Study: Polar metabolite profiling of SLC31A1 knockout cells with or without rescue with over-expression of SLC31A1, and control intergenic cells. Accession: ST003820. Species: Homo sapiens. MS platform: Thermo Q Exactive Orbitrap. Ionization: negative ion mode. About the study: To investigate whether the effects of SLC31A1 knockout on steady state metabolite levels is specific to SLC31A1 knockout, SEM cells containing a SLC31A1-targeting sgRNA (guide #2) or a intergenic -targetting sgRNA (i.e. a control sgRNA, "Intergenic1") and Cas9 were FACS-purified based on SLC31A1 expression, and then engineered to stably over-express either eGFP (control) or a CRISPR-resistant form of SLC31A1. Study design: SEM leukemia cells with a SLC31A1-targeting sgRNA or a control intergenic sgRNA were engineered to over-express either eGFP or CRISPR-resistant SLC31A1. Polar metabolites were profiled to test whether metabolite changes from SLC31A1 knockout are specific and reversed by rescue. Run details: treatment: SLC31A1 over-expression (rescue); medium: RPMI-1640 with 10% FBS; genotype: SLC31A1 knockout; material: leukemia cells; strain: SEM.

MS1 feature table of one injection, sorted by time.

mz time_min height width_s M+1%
153.990 6.17 5.0e5 13 -
586.983 6.17 4.9e5 35 -
561.987 6.17 4.2e5 30 -
139.989 6.17 3.7e5 10 -
181.026 6.17 3.6e5 37 -
462.918 6.17 3.5e5 36 -
395.015 6.17 3.3e5 8 -
91.029 6.20 4.8e5 32 -
83.025 6.22 5.6e5 59 -
115.021 6.22 5.1e5 38 -
362.975 6.22 4.9e5 10 -
140.969 6.22 4.2e5 32 -
177.040 6.28 4.1e5 41 -
154.996 6.28 3.8e5 11 -
218.024 6.28 3.6e5 10 -
395.995 6.28 3.3e5 8 -
203.083 6.30 2.6e6 21 14
148.044 6.30 1.6e6 10 -
112.999 6.30 5.0e5 91 -
154.004 6.30 4.0e5 10 -
802.930 6.30 3.3e5 13 -
583.015 6.32 7.4e5 3 -
174.099 6.33 3.5e5 19 -
458.982 6.36 1.4e6 25 -
157.062 6.36 1.1e6 33 -
301.020 6.36 5.4e5 22 -
89.027 6.38 3.4e5 16 -
516.003 6.41 8.9e5 22 26
625.950 6.45 3.1e6 81 29
154.058 6.46 2.0e6 22 -
394.987 6.49 1.7e6 10 -
426.955 6.49 8.9e5 81 -
87.885 6.49 7.8e5 52 -
112.015 6.49 4.0e5 11 -
394.751 6.49 3.9e5 21 -
152.002 6.51 3.5e6 13 -
148.044 6.51 1.8e6 17 -
627.946 6.51 5.0e5 45 -
417.951 6.51 3.2e5 40 -
460.901 6.54 2.4e6 64 20
261.042 6.54 5.6e5 22 -
226.145 6.54 5.6e5 14 -
395.170 6.54 4.1e5 21 -
141.017 6.54 4.0e5 14 -
395.995 6.54 3.5e5 24 -
490.954 6.56 1.8e6 25 25
426.190 6.56 5.7e5 13 -
330.212 6.57 7.7e5 13 -
428.932 6.57 6.4e5 65 -
834.901 6.57 3.9e5 17 -
139.051 6.59 8.8e5 16 -
144.030 6.59 3.4e5 43 -
152.002 6.62 4.2e6 16 -
547.976 6.62 3.4e6 32 23
427.940 6.62 9.2e5 74 -
122.025 6.62 6.6e5 10 -
425.989 6.62 3.6e5 23 -
72.993 6.65 1.2e6 45 -
155.010 6.65 3.5e5 14 -
549.971 6.67 4.9e5 32 -
134.047 6.67 4.1e5 60 -
498.951 6.67 3.2e5 28 -
75.009 6.70 8.9e5 21 -
122.025 6.70 6.1e5 6 -
568.982 6.70 3.4e5 35 -
458.903 6.73 4.0e6 67 19
297.883 6.73 6.7e5 68 -
99.006 6.73 4.6e5 38 -
394.987 6.78 8.3e5 11 -
141.017 6.83 7.9e5 22 -
201.088 6.86 1.6e6 13 13
331.188 6.86 9.0e5 9 18
146.966 6.86 7.7e5 11 -
122.025 6.86 6.9e5 10 -
75.009 6.89 1.9e6 11 -
213.013 6.89 5.4e5 11 -
386.816 6.89 3.3e5 16 -
217.083 6.91 4.2e5 6 -
395.008 6.91 3.3e5 13 -
434.128 6.93 2.2e6 8 13
152.002 6.94 3.9e6 11 -
163.025 6.94 2.4e6 13 -
201.025 6.94 1.4e6 19 -
315.193 6.94 1.0e6 7 -
295.885 6.94 9.1e5 73 -
201.113 6.94 8.9e5 10 -
261.042 6.94 7.5e5 6 -
412.175 6.94 4.4e5 10 -
237.092 6.94 4.2e5 9 -
466.002 6.94 3.4e5 10 -
245.103 6.94 3.4e5 8 -
569.976 6.94 3.4e5 6 -
373.018 6.96 6.0e5 6 -
537.009 6.96 5.4e5 7 -
377.073 6.96 4.2e5 10 -
730.990 6.97 3.5e6 8 35
752.972 6.97 2.7e6 8 -
386.973 6.97 2.1e6 9 19
595.977 6.97 2.1e6 7 28
760.964 6.97 1.9e6 8 35
774.960 6.97 1.7e6 8 -
291.008 6.97 1.4e6 6 -
389.012 6.97 1.4e6 6 -
318.064 6.97 1.3e6 5 -
782.946 6.97 9.7e5 10 38
335.043 6.97 7.2e5 6 -
111.020 6.97 6.9e5 16 -
229.959 6.97 6.8e5 6 -
155.010 6.97 6.6e5 8 -
364.808 6.97 5.6e5 6 -
134.049 6.97 4.6e5 6 -
309.047 6.97 4.5e5 6 -
442.969 6.97 4.0e5 6 -
207.051 6.97 3.9e5 13 -
651.090 6.97 3.6e5 6 -
176.056 6.97 3.6e5 11 -
328.013 6.97 3.4e5 7 -
279.060 6.97 3.4e5 6 -
229.108 6.97 3.3e5 8 -
317.067 6.97 3.2e5 3 -
331.071 6.99 1.1e6 5 -
464.916 6.99 8.7e5 7 23
342.983 6.99 4.1e5 6 -
138.020 6.99 4.2e6 13 -
191.020 6.99 4.0e6 8 -
120.999 6.99 4.0e6 10 -
193.035 6.99 3.2e6 11 -
144.030 6.99 2.4e6 8 -
87.009 6.99 2.1e6 32 -
116.035 6.99 1.9e6 8 -
173.009 6.99 1.9e6 21 -
119.035 6.99 1.8e6 8 -
378.988 6.99 1.7e6 6 25
126.020 6.99 1.5e6 8 -
117.019 6.99 1.5e6 25 -
153.031 6.99 1.2e6 8 -
74.025 6.99 1.2e6 8 -
130.015 6.99 1.1e6 6 -
142.015 6.99 1.1e6 10 -
150.017 6.99 1.1e6 8 -
122.007 6.99 9.8e5 10 -
265.050 6.99 9.8e5 6 -
91.249 6.99 9.7e5 10 -
125.036 6.99 9.0e5 11 -
201.041 6.99 8.8e5 10 -
187.072 6.99 8.3e5 10 -
99.009 6.99 8.0e5 8 -
567.019 6.99 7.8e5 4 -
368.982 6.99 7.8e5 7 -
129.032 6.99 7.7e5 6 -
315.076 6.99 7.6e5 6 -
291.053 6.99 7.6e5 6 -
123.015 6.99 7.2e5 10 -
183.041 6.99 7.2e5 8 -
185.057 6.99 7.1e5 10 -
348.074 6.99 7.1e5 4 -
324.018 6.99 6.8e5 6 -
359.002 6.99 6.8e5 6 -
395.948 6.99 5.8e5 4 -
275.041 6.99 5.6e5 5 -
468.965 6.99 5.2e5 8 -
203.067 6.99 5.1e5 10 -
198.041 6.99 4.9e5 10 -
349.059 6.99 4.8e5 5 -
234.062 6.99 4.7e5 7 -
98.025 6.99 4.6e5 37 -
173.057 6.99 4.6e5 6 -
271.065 6.99 4.3e5 5 -
395.063 6.99 4.3e5 4 -
319.048 6.99 3.9e5 5 -
152.035 6.99 3.5e5 8 -
259.046 6.99 3.5e5 6 -
103.040 6.99 3.4e5 6 -
239.060 6.99 3.3e5 6 -
531.006 6.99 3.3e5 3 -
255.996 7.01 4.9e5 6 -
102.020 7.02 3.2e6 10 -
490.990 7.02 2.9e6 5 23
241.020 7.02 2.5e6 6 23
139.999 7.02 2.3e6 8 -
150.002 7.02 1.8e6 10 -
167.005 7.02 1.8e6 10 -
292.011 7.02 1.4e6 6 -
197.030 7.02 1.4e6 10 -
595.954 7.02 1.2e6 8 -
162.041 7.02 1.1e6 8 -
330.040 7.02 9.0e5 9 -
296.476 7.02 7.8e5 9 -
123.020 7.02 6.0e5 8 -
215.020 7.02 5.2e5 8 -
101.024 7.02 5.2e5 60 -
586.993 7.02 4.1e5 6 -
256.094 7.02 4.0e5 5 -
248.021 7.02 3.8e5 2 -
137.024 7.02 3.8e5 10 -
229.035 7.02 3.5e5 10 -
364.912 7.02 3.3e5 10 -
504.987 7.04 1.6e6 5 24
89.025 7.05 4.1e6 14 -
488.992 7.05 1.5e6 3 -
